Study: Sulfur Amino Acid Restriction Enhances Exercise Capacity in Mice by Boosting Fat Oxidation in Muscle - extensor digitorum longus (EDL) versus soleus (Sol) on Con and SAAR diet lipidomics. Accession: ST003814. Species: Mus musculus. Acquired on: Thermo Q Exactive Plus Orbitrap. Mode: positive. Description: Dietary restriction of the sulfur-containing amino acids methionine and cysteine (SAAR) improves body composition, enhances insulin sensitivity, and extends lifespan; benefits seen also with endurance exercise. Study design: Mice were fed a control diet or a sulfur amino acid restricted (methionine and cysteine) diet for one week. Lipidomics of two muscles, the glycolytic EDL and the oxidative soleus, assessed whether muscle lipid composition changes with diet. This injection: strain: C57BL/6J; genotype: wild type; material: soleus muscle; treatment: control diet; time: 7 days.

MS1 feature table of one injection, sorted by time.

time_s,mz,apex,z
963,806.647,9.6e5,1
963,515.338,8.5e5,1
963,507.440,6.2e5,-
963,839.698,5.3e5,1
963,762.623,4.9e5,1
963,711.595,4.8e5,-
963,766.654,3.9e5,1
963,874.668,3.9e5,1
963,935.737,3.6e5,-
963,734.738,3.6e5,1
963,825.655,2.5e5,-
964,538.881,9.1e5,-
964,743.677,7.8e5,-
964,598.540,7.7e5,1
964,833.709,6.9e5,1
964,665.510,4.6e5,1
964,445.367,3.3e5,-
964,822.599,2.5e5,-
965,339.289,1.6e6,1
965,842.662,1.5e6,1
965,832.662,1.5e6,1
965,619.529,1.2e6,1
965,826.571,9.0e5,1
965,718.633,7.5e5,1
965,792.670,6.4e5,1
965,664.586,6.2e5,-
965,958.436,5.9e5,1
965,966.794,3.6e5,1
967,650.535,1.4e6,1
967,601.519,1.4e6,1
967,736.765,6.9e5,1
967,501.430,5.6e5,-
967,702.648,5.3e5,-
967,921.757,4.6e5,-
967,564.498,3.3e5,-
967,750.780,3.0e5,1
967,413.265,2.9e5,-
968,774.600,2.5e6,1
968,523.435,4.7e5,1
968,744.680,3.8e5,-
